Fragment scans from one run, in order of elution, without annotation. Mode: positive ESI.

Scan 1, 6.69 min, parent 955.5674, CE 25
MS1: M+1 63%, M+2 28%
    mz=955.567, height=100

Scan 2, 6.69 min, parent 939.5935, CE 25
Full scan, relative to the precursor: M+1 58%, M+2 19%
    mz=939.593, height=100
    mz=661.407, height=1

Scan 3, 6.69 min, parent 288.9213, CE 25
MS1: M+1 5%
    mz=288.920, height=2
    mz=261.961, height=1
    mz=220.934, height=58
    mz=90.977, height=100

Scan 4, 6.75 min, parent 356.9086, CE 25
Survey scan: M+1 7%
    mz=328.861, height=1
    mz=288.921, height=43
    mz=287.007, height=1
    mz=226.952, height=3
    mz=220.934, height=100
    mz=158.964, height=3
    mz=91.058, height=1
    mz=90.977, height=58
    mz=80.948, height=2

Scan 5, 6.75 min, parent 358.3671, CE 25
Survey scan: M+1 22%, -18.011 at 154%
    mz=358.367, height=100
    mz=340.356, height=1
    mz=298.918, height=1
    mz=298.877, height=3
    mz=221.937, height=1
    mz=220.934, height=2
    mz=168.963, height=1
    mz=161.019, height=1
    mz=90.977, height=3
    mz=80.948, height=1

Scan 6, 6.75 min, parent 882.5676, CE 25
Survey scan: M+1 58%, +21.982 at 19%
    mz=882.569, height=2
    mz=452.201, height=2
    mz=366.201, height=1
    mz=354.131, height=2
    mz=282.109, height=3
    mz=222.088, height=8
    mz=184.073, height=100
    mz=125.000, height=1
    mz=104.107, height=2
    mz=86.097, height=5

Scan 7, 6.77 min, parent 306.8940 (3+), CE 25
    mz=289.180, height=7
    mz=275.199, height=2
    mz=271.169, height=2
    mz=260.889, height=8
    mz=238.907, height=21
    mz=216.899, height=8
    mz=213.827, height=4
    mz=158.964, height=8
    mz=107.086, height=2
    mz=90.977, height=100

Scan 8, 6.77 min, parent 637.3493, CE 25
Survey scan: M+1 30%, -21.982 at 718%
    mz=637.348, height=100
    mz=581.237, height=1
    mz=513.447, height=3
    mz=507.317, height=5
    mz=489.260, height=4
    mz=431.699, height=1
    mz=288.922, height=2
    mz=226.952, height=1
    mz=184.072, height=2
    mz=90.977, height=4

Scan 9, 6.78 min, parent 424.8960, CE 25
    mz=301.806, height=3
    mz=288.958, height=3
    mz=288.921, height=63
    mz=239.149, height=4
    mz=226.952, height=3
    mz=220.934, height=100
    mz=95.086, height=4
    mz=90.977, height=57
    mz=89.060, height=4
    mz=80.948, height=4

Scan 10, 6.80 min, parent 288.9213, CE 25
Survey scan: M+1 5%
    mz=288.921, height=2
    mz=220.934, height=57
    mz=90.977, height=100

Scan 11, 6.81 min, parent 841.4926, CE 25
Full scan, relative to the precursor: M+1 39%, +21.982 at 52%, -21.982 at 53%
    mz=841.498, height=64
    mz=505.231, height=100
    mz=487.221, height=18
    mz=457.232, height=70
    mz=439.220, height=11
    mz=407.254, height=9
    mz=385.272, height=9
    mz=337.273, height=17
    mz=214.238, height=8
    mz=184.073, height=16

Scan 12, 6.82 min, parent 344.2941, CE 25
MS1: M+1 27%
    mz=344.294, height=100

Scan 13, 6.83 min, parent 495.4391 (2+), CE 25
    mz=495.440, height=100
    mz=439.203, height=29
    mz=436.891, height=23
    mz=395.853, height=18
    mz=383.142, height=13
    mz=377.841, height=11
    mz=336.802, height=57
    mz=318.792, height=33
    mz=109.101, height=14
    mz=95.086, height=13

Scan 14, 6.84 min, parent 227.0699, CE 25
    mz=186.043, height=2
    mz=167.012, height=2
    mz=163.027, height=4
    mz=158.964, height=17
    mz=143.997, height=12
    mz=125.986, height=7
    mz=125.096, height=2
    mz=102.970, height=2
    mz=90.977, height=100
    mz=84.960, height=14

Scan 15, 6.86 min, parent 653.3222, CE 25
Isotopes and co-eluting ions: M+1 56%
    mz=653.319, height=100
    mz=214.967, height=15
    mz=184.074, height=15
    mz=177.032, height=9
    mz=158.964, height=12
    mz=155.927, height=11
    mz=96.923, height=10
    mz=90.977, height=31

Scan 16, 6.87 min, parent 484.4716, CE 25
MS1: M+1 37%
    mz=484.471, height=100
    mz=311.294, height=24
    mz=228.231, height=1
    mz=218.211, height=1
    mz=200.200, height=31
    mz=88.076, height=1

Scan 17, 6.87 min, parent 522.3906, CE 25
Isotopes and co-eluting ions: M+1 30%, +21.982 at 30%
    mz=522.388, height=55
    mz=504.380, height=37
    mz=448.355, height=12
    mz=381.797, height=4
    mz=368.388, height=54
    mz=350.377, height=100
    mz=184.073, height=11
    mz=155.010, height=5
    mz=95.085, height=5
    mz=90.977, height=7

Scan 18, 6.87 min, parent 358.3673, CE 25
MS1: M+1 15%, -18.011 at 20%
    mz=358.367, height=100
    mz=298.877, height=3
    mz=221.938, height=1
    mz=220.935, height=2
    mz=215.844, height=1
    mz=170.957, height=1
    mz=168.963, height=1
    mz=161.018, height=1
    mz=90.977, height=4
    mz=80.948, height=1

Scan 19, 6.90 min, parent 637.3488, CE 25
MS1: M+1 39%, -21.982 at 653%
    mz=637.348, height=100
    mz=581.244, height=1
    mz=507.317, height=2
    mz=489.263, height=4
    mz=350.891, height=1
    mz=288.921, height=2
    mz=220.934, height=1
    mz=218.280, height=1
    mz=184.073, height=3
    mz=90.977, height=2

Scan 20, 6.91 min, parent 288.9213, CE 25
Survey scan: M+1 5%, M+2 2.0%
    mz=288.922, height=2
    mz=220.934, height=61
    mz=90.977, height=100

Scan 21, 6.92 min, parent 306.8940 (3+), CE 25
    mz=289.179, height=10
    mz=275.201, height=3
    mz=271.169, height=2
    mz=260.888, height=8
    mz=238.907, height=21
    mz=216.899, height=9
    mz=158.964, height=10
    mz=151.075, height=2
    mz=107.967, height=2
    mz=90.977, height=100

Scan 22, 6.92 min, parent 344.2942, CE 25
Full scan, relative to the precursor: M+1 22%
    mz=344.294, height=100
    mz=327.202, height=1
    mz=133.086, height=1
    mz=90.977, height=1
    mz=89.060, height=1
    mz=80.948, height=1

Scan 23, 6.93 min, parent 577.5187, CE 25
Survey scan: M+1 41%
    mz=577.515, height=100
    mz=265.253, height=9
    mz=123.117, height=7
    mz=121.101, height=7
    mz=109.101, height=15
    mz=97.101, height=10
    mz=95.086, height=19
    mz=90.977, height=7
    mz=83.086, height=14
    mz=81.070, height=13

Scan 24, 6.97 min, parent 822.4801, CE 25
    mz=822.471, height=14
    mz=804.551, height=7
    mz=763.471, height=1
    mz=639.494, height=2
    mz=549.483, height=1
    mz=523.470, height=2
    mz=184.073, height=100
    mz=125.000, height=2
    mz=104.107, height=1
    mz=86.097, height=4

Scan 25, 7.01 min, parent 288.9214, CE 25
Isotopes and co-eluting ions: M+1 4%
    mz=288.922, height=2
    mz=261.961, height=1
    mz=220.934, height=59
    mz=90.977, height=100

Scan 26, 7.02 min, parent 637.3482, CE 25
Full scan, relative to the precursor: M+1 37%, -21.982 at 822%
    mz=637.349, height=100
    mz=581.249, height=1
    mz=489.261, height=4
    mz=424.224, height=1
    mz=350.837, height=1
    mz=288.922, height=1
    mz=220.934, height=1
    mz=184.073, height=2
    mz=148.104, height=1
    mz=90.977, height=1

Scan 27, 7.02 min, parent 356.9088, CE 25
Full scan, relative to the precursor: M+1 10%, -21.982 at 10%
    mz=288.921, height=45
    mz=287.006, height=2
    mz=220.934, height=100
    mz=213.755, height=2
    mz=158.963, height=4
    mz=135.117, height=1
    mz=120.155, height=1
    mz=95.086, height=2
    mz=90.977, height=56
    mz=80.948, height=2

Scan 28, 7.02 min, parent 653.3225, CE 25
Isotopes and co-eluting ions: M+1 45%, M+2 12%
    mz=653.323, height=100
    mz=294.986, height=10
    mz=184.072, height=11
    mz=159.000, height=10
    mz=144.892, height=9
    mz=119.086, height=16
    mz=90.977, height=15

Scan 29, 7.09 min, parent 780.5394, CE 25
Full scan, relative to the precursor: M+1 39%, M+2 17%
    mz=721.479, height=2
    mz=597.480, height=2
    mz=550.348, height=1
    mz=354.130, height=1
    mz=222.089, height=4
    mz=186.078, height=2
    mz=185.076, height=2
    mz=184.073, height=100
    mz=104.107, height=1
    mz=86.097, height=5

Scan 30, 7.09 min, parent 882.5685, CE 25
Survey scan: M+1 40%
    mz=882.573, height=4
    mz=768.463, height=3
    mz=501.448, height=3
    mz=452.205, height=2
    mz=354.130, height=2
    mz=290.007, height=2
    mz=222.088, height=10
    mz=184.073, height=100
    mz=104.107, height=4
    mz=86.097, height=7

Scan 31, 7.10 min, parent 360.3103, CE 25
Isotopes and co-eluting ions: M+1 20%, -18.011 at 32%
    mz=337.975, height=26
    mz=336.803, height=53
    mz=326.819, height=24
    mz=308.805, height=55
    mz=296.935, height=32
    mz=295.938, height=24
    mz=278.925, height=29
    mz=220.934, height=28
    mz=90.977, height=100
    mz=80.948, height=29

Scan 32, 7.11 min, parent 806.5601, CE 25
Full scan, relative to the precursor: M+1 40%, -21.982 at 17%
    mz=806.571, height=3
    mz=788.560, height=2
    mz=747.485, height=1
    mz=623.499, height=1
    mz=621.484, height=1
    mz=184.073, height=100
    mz=125.000, height=1
    mz=104.107, height=1
    mz=86.097, height=4

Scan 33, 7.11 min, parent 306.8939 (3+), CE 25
    mz=289.179, height=12
    mz=275.201, height=4
    mz=271.169, height=4
    mz=261.184, height=3
    mz=260.888, height=7
    mz=251.046, height=4
    mz=238.907, height=20
    mz=216.899, height=8
    mz=158.964, height=10
    mz=90.977, height=100

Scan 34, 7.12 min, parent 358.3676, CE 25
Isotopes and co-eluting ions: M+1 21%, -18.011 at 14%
    mz=358.367, height=100
    mz=340.357, height=1
    mz=298.877, height=3
    mz=221.939, height=1
    mz=220.934, height=1
    mz=214.950, height=1
    mz=168.963, height=2
    mz=164.921, height=1
    mz=161.018, height=1
    mz=90.977, height=3

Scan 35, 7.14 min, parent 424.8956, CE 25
    mz=356.849, height=4
    mz=288.921, height=78
    mz=226.950, height=3
    mz=220.934, height=100
    mz=133.086, height=3
    mz=97.101, height=3
    mz=96.922, height=3
    mz=95.086, height=6
    mz=90.977, height=56
    mz=76.040, height=5

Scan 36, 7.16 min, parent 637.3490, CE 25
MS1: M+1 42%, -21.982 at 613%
    mz=637.349, height=100
    mz=581.243, height=1
    mz=489.262, height=5
    mz=355.666, height=1
    mz=292.112, height=1
    mz=288.922, height=1
    mz=209.951, height=1
    mz=203.005, height=1
    mz=185.076, height=1
    mz=184.073, height=7

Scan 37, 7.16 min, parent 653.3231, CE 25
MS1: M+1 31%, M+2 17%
    mz=653.319, height=100
    mz=539.029, height=14
    mz=493.466, height=13
    mz=263.255, height=26
    mz=262.253, height=31
    mz=184.073, height=48
    mz=119.086, height=20
    mz=90.977, height=22

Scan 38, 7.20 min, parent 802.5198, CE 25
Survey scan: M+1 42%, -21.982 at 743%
    mz=802.527, height=3
    mz=784.585, height=4
    mz=505.349, height=2
    mz=500.309, height=2
    mz=489.354, height=3
    mz=388.186, height=2
    mz=304.092, height=3
    mz=184.073, height=100
    mz=146.981, height=4
    mz=86.097, height=6

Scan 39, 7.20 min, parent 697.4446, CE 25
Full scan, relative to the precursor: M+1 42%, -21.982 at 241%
    mz=697.441, height=100
    mz=638.439, height=6
    mz=514.454, height=5
    mz=419.222, height=80
    mz=405.325, height=20
    mz=377.173, height=8
    mz=376.167, height=13
    mz=293.125, height=15
    mz=208.087, height=5
    mz=184.072, height=5

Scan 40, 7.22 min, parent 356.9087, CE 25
    mz=288.921, height=44
    mz=287.007, height=2
    mz=226.951, height=2
    mz=220.934, height=100
    mz=158.964, height=3
    mz=95.086, height=1
    mz=91.058, height=2
    mz=90.977, height=60
    mz=83.086, height=1

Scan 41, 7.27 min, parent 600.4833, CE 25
    mz=600.478, height=100
    mz=540.424, height=10
    mz=538.518, height=43
    mz=383.317, height=3
    mz=300.289, height=76
    mz=283.263, height=6
    mz=256.263, height=91
    mz=133.086, height=4
    mz=90.977, height=2
    mz=89.060, height=4

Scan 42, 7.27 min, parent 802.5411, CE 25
    mz=802.540, height=3
    mz=784.589, height=4
    mz=489.354, height=1
    mz=304.091, height=1
    mz=184.073, height=100
    mz=146.982, height=1
    mz=124.999, height=2
    mz=86.097, height=5

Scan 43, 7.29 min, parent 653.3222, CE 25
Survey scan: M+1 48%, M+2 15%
    mz=653.320, height=100
    mz=573.029, height=29
    mz=571.564, height=25
    mz=426.202, height=26
    mz=214.115, height=26
    mz=214.096, height=57
    mz=184.073, height=61
    mz=119.085, height=45
    mz=90.977, height=43
    mz=80.948, height=28

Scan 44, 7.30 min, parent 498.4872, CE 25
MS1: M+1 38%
    mz=498.487, height=100
    mz=283.262, height=3
    mz=274.273, height=1
    mz=270.279, height=4
    mz=269.247, height=22
    mz=256.263, height=29
    mz=255.231, height=3
    mz=242.247, height=3
    mz=226.950, height=2
    mz=90.977, height=1

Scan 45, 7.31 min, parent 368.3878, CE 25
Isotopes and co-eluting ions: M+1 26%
    mz=368.387, height=100
    mz=344.975, height=1
    mz=327.077, height=1
    mz=325.874, height=1
    mz=220.934, height=3
    mz=200.201, height=1
    mz=164.921, height=1
    mz=102.091, height=1
    mz=90.977, height=5
    mz=82.945, height=1

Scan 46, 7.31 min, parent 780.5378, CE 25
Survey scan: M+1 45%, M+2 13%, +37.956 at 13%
    mz=650.436, height=2
    mz=597.484, height=2
    mz=550.351, height=3
    mz=354.130, height=3
    mz=341.123, height=2
    mz=282.109, height=2
    mz=222.088, height=6
    mz=185.076, height=1
    mz=184.073, height=100
    mz=86.097, height=4

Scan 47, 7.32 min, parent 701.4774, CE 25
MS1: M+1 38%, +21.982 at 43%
    mz=701.486, height=2
    mz=449.352, height=3
    mz=437.233, height=4
    mz=431.341, height=8
    mz=253.133, height=39
    mz=227.154, height=9
    mz=211.086, height=100
    mz=210.079, height=3
    mz=184.073, height=22
    mz=183.091, height=42

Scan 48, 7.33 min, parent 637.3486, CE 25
    mz=637.350, height=77
    mz=489.260, height=4
    mz=185.076, height=16
    mz=184.073, height=100
    mz=90.977, height=1
    mz=86.097, height=2

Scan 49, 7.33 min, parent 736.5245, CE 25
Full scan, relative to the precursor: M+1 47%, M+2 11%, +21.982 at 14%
    mz=553.420, height=2
    mz=184.073, height=100
    mz=125.000, height=1
    mz=86.097, height=3

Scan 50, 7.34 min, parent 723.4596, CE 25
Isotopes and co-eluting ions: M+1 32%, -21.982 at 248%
    mz=723.458, height=100
    mz=431.341, height=15
    mz=419.222, height=68
    mz=377.175, height=7
    mz=376.167, height=11
    mz=293.125, height=19
    mz=208.086, height=3
    mz=184.073, height=6
    mz=183.091, height=4
    mz=146.981, height=2

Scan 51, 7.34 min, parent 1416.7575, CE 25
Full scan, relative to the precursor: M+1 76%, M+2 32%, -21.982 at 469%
    mz=1416.755, height=36
    mz=1398.745, height=9
    mz=1195.663, height=9
    mz=1125.668, height=5
    mz=1103.679, height=100
    mz=922.573, height=11
    mz=900.602, height=8
    mz=760.531, height=4
    mz=738.555, height=4
    mz=336.066, height=33

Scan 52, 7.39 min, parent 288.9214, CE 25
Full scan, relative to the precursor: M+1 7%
    mz=288.922, height=2
    mz=220.934, height=57
    mz=90.977, height=100

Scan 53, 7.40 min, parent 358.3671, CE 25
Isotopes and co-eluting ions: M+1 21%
    mz=358.367, height=100
    mz=340.356, height=1
    mz=301.853, height=1
    mz=298.876, height=2
    mz=221.937, height=1
    mz=220.934, height=1
    mz=168.963, height=1
    mz=161.018, height=1
    mz=90.977, height=3
    mz=80.948, height=1

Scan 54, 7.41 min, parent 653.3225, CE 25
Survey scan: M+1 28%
    mz=653.319, height=88
    mz=529.421, height=45
    mz=507.435, height=22
    mz=214.967, height=19
    mz=214.948, height=17
    mz=184.074, height=33
    mz=178.878, height=14
    mz=146.981, height=81
    mz=119.085, height=100
    mz=90.977, height=24

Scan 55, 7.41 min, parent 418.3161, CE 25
    mz=418.316, height=100
    mz=350.892, height=15
    mz=300.916, height=6
    mz=288.922, height=3
    mz=282.904, height=17
    mz=222.097, height=14
    mz=220.934, height=10
    mz=172.115, height=16
    mz=116.053, height=7
    mz=90.977, height=22

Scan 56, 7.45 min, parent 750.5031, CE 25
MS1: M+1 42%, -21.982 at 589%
    mz=750.500, height=55
    mz=691.429, height=53
    mz=567.437, height=100
    mz=545.455, height=27
    mz=463.222, height=2
    mz=185.076, height=2
    mz=184.073, height=69
    mz=146.981, height=81
    mz=95.086, height=2
    mz=86.097, height=25

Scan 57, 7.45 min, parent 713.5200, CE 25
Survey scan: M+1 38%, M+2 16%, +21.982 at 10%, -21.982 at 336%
    mz=713.512, height=53
    mz=671.407, height=3
    mz=654.444, height=100
    mz=530.453, height=93
    mz=508.444, height=6
    mz=496.443, height=5
    mz=185.076, height=4
    mz=184.073, height=27
    mz=146.981, height=24
    mz=86.097, height=23

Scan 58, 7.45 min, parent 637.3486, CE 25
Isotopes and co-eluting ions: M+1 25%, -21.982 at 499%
    mz=637.348, height=100
    mz=489.259, height=5
    mz=341.178, height=1
    mz=334.207, height=1
    mz=215.272, height=2
    mz=185.076, height=14
    mz=184.073, height=76
    mz=104.106, height=2
    mz=90.977, height=1
    mz=86.097, height=2

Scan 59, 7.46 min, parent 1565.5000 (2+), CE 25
    mz=1565.480, height=100
    mz=959.624, height=22
    mz=846.541, height=29
    mz=747.476, height=23
    mz=676.439, height=31
    mz=605.403, height=25
    mz=534.363, height=15
    mz=492.317, height=17
    mz=421.281, height=21
    mz=308.198, height=17

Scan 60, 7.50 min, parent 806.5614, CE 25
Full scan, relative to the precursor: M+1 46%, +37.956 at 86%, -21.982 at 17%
    mz=806.570, height=2
    mz=788.557, height=3
    mz=747.483, height=1
    mz=623.494, height=1
    mz=222.089, height=2
    mz=184.073, height=100
    mz=125.000, height=2
    mz=86.097, height=4

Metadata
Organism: Homo sapiens
Instrument: ABI Sciex 6600 TripleTOF
Genotype: wild type
Strain: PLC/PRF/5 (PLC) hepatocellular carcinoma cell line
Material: Cultured cells
Sample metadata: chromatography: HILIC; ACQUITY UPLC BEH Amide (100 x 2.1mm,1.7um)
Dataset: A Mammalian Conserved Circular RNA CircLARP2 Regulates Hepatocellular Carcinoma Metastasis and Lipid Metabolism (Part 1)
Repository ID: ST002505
